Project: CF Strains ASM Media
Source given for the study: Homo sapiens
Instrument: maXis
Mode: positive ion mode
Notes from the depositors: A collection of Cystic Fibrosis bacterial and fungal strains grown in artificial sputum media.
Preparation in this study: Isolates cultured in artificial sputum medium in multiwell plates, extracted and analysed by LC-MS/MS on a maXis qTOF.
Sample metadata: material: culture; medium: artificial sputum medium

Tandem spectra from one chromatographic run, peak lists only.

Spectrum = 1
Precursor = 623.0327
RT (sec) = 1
# Peak m/z	int
623.032	999
540.008	890
477.990	403
558.017	255
475.993	211
455.986	165
415.974	142
393.970	138
541.009	136
351.960	127
413.978	102
289.945	70
478.992	70
559.026	61
331.958	61
287.947	55
125.992	55
395.972	53

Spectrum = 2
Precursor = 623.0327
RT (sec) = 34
# Peak m/z	int
623.032	999
540.007	907
477.991	316
558.016	313
475.994	266
393.971	173
455.987	156
413.978	128
331.954	127
351.961	118
415.976	97
541.009	84
289.944	80
292.928	69
477.004	62
602.026	57
125.994	52
288.933	51

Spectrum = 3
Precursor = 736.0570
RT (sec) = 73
# Peak m/z	int
644.013	999
622.153	135
378.953	126
131.004	118
114.960	112
622.013	109
586.817	107
343.964	104
624.069	104
647.794	97
488.933	95
324.022	93
608.701	93
643.904	90
164.934	88
302.987	82
149.010	79
296.990	79

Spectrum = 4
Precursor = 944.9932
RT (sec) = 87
# Peak m/z	int
944.993	999
791.509	307
506.655	237
688.520	237
695.747	232
715.937	228
748.701	223
717.981	193
821.746	178
617.743	163
709.765	153
715.868	153
623.046	148
644.015	148
881.558	129
441.319	124
766.840	114

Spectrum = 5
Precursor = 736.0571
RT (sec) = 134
# Peak m/z	int
644.010	999
645.006	192
376.346	143
632.959	141
115.032	115
540.958	115
283.030	111
377.029	111
412.874	107
135.007	103
480.818	101
584.920	99
623.038	99
644.181	97
648.522	97
516.989	93
623.949	89
541.208	85

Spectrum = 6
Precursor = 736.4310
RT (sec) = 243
# Peak m/z	int
644.010	999
213.123	297
645.013	277
717.304	115
95.048	105
404.148	105
602.293	92
116.069	90
175.088	90
404.000	90
197.128	88
642.945	88
312.187	87
734.884	85
499.850	81
299.152	79
619.276	79
105.022	78

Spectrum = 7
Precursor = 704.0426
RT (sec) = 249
# Peak m/z	int
644.011	999
645.010	256
493.732	158
230.157	128
510.246	128
664.284	122
473.181	115
621.093	115
603.323	108
104.111	106
550.203	106
362.198	104
392.224	104
393.454	104
417.207	104
646.016	104
120.081	99
280.145	99

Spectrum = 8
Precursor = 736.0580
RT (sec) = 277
# Peak m/z	int
644.008	999
622.031	194
623.031	186
645.020	180
297.163	141
359.875	137
131.002	127
565.286	119
286.936	117
115.039	113
295.112	113
472.434	113
462.164	109
515.829	109
581.786	107
642.361	107
279.168	105
537.192	105

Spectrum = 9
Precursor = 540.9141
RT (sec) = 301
# Peak m/z	int
381.033	999
354.948	963
379.032	927
210.067	654
352.945	465
380.034	311
382.031	297
540.917	273
152.997	251
202.959	251
538.916	189
193.779	170
320.222	160
200.954	158
272.115	151
181.061	149
89.062	146
145.064	146

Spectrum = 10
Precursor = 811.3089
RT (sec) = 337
# Peak m/z	int
425.137	999
426.139	452
427.138	196
409.161	115
410.164	68
400.877	55
425.208	49
176.002	46
342.943	46
151.003	41
640.326	40
167.018	39
380.339	39
350.963	38
562.878	38
315.194	37
412.171	37
427.478	36

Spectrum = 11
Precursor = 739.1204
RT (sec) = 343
# Peak m/z	int
644.010	999
645.012	384
115.036	297
646.020	239
231.138	222
247.082	164
426.138	152
211.130	147
164.011	142
332.180	140
429.020	133
347.041	128
645.106	125
682.955	125
411.268	118
603.098	118
337.239	111
353.264	111

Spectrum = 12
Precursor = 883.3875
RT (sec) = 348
# Peak m/z	int
453.190	999
454.194	825
455.197	172
453.252	150
216.873	143
153.016	141
528.231	139
471.349	132
622.058	124
326.908	122
429.213	122
359.022	119
397.156	113
413.468	111
843.997	111
288.801	109
644.001	109
574.234	106

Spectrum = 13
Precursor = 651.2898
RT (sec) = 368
# Peak m/z	int
325.275	999
437.193	496
438.194	304
326.277	192
439.205	157
138.141	124
130.048	113
342.976	112
239.047	108
95.083	103
177.175	103
235.226	103
312.145	100
368.203	99
407.162	97
352.204	92
622.034	92
177.116	89

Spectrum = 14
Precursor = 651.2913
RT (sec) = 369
# Peak m/z	int
325.274	999
326.277	440
437.193	376
327.287	169
538.940	158
357.003	152
121.103	150
337.224	150
389.187	145
472.152	141
310.269	139
233.222	136
323.303	134
622.018	134
410.369	128
202.099	125
438.198	125
283.991	123

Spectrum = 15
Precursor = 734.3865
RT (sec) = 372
# Peak m/z	int
437.194	999
438.197	319
184.075	221
320.187	123
439.201	79
261.945	71
436.052	67
324.175	62
623.140	59
155.031	56
385.361	56
589.512	56
686.284	55
413.185	54
528.269	54
142.950	53
318.978	53
438.026	53

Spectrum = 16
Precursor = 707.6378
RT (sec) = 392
# Peak m/z	int
365.315	999
184.072	280
366.323	195
436.180	83
185.078	82
365.405	75
111.130	73
435.230	68
563.510	67
304.043	64
527.916	64
562.114	62
104.107	62
563.557	61
295.925	60
437.202	59
452.205	59
368.188	55

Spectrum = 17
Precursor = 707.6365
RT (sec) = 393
# Peak m/z	int
365.313	999
184.075	438
366.315	284
124.997	99
365.219	96
243.999	90
364.114	90
339.283	89
52.054	86
368.323	86
185.075	83
257.103	83
602.034	83
124.079	80
563.503	80
395.281	79
192.117	77
174.124	76

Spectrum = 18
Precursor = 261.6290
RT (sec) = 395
# Peak m/z	int
175.062	999
136.928	522
190.926	284
175.933	271
109.103	267
176.070	247
200.103	247
189.084	230
190.964	230
112.081	222
188.063	218
176.091	214
147.072	210
245.146	201
182.933	197
112.992	193
138.966	181
164.893	181

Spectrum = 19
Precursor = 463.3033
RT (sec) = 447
# Peak m/z	int
463.304	999
111.120	157
80.949	142
94.036	134
229.009	131
271.119	131
313.024	131
111.042	129
171.061	123
197.092	123
112.113	121
137.961	115
208.106	115
308.294	115
451.411	115
299.200	112
199.101	104
272.945	104

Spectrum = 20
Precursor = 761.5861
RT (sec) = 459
# Peak m/z	int
184.074	999
185.078	154
371.227	91
186.077	86
701.384	66
231.080	62
387.792	61
466.326	60
556.295	60
341.186	59
456.149	59
664.356	58
101.075	57
459.121	57
478.339	56
510.326	56
423.929	55
510.250	55

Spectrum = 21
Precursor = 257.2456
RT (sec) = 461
# Peak m/z	int
175.063	999
188.074	404
146.063	259
186.059	194
170.056	119
189.072	116
44.986	112
171.076	110
149.133	94
129.052	90
130.999	87
147.067	83
190.092	78
203.103	72
106.063	67
104.046	62
133.053	62

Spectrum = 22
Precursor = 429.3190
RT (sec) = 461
# Peak m/z	int
429.319	999
133.064	230
117.058	133
172.118	133
99.047	127
98.986	120
291.198	106
179.085	103
325.322	95
381.189	95
89.019	94
321.211	94
204.110	92
331.210	92
371.173	92
324.324	88
181.080	87
355.204	87

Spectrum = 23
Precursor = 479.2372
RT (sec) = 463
# Peak m/z	int
263.126	999
141.016	443
310.125	411
385.235	319
432.237	312
123.117	205
434.212	155
95.087	150
121.066	142
265.105	134
322.308	132
387.211	130
262.859	120
432.713	117
477.317	114
157.080	110
264.131	110
311.122	110

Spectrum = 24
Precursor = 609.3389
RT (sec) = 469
# Peak m/z	int
609.339	999
128.090	22
125.097	22
204.000	22
87.044	20
349.267	20
441.248	20
179.130	18
426.408	18
177.123	18
109.103	18
155.009	18
247.082	18
264.164	18
525.394	18
263.169	17
346.819	17
184.075	17

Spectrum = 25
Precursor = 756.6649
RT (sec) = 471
# Peak m/z	int
184.073	999
200.101	288
474.186	231
231.081	209
643.999	201
712.961	189
438.987	186
357.125	181
754.592	179
147.111	176
229.119	176
248.110	166
451.778	166
483.313	166
754.557	166
314.283	159
359.145	159
752.553	154

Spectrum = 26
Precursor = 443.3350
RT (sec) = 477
# Peak m/z	int
443.333	999
143.112	148
164.985	142
352.685	130
109.030	125
118.064	125
126.062	117
201.046	111
369.344	111
288.055	107
169.121	105
283.251	98
327.181	98
123.113	92
271.240	90
195.168	88
326.208	88
91.056	86

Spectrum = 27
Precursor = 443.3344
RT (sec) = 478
# Peak m/z	int
443.333	999
238.012	109
126.060	108
243.065	108
246.149	106
335.187	106
211.090	102
249.180	100
179.098	99
358.134	93
171.099	88
349.178	88
185.172	86
261.130	84
381.333	84
194.993	82
195.013	82
424.314	81

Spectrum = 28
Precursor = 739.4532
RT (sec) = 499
# Peak m/z	int
184.075	999
735.568	300
413.270	287
185.079	229
247.076	217
307.288	193
736.575	177
236.833	166
603.522	166
551.504	164
486.277	152
164.009	150
519.261	146
339.287	141
563.539	141
84.957	139
340.177	134
516.248	132

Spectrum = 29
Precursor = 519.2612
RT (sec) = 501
# Peak m/z	int
519.262	999
145.049	161
322.320	146
406.304	135
475.302	129
490.988	119
210.063	114
393.394	112
310.307	108
268.161	104
334.347	104
257.013	102
329.295	102
354.068	102
302.825	89
328.661	89
264.269	85
463.185	78

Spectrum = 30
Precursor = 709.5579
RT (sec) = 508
# Peak m/z	int
353.266	999
379.282	801
380.284	367
354.268	361
184.073	308
381.287	99
378.899	83
185.077	77
186.073	69
377.301	63
413.294	54
351.376	51
354.328	49
80.979	48
219.181	48
355.274	46
637.397	46
263.243	45
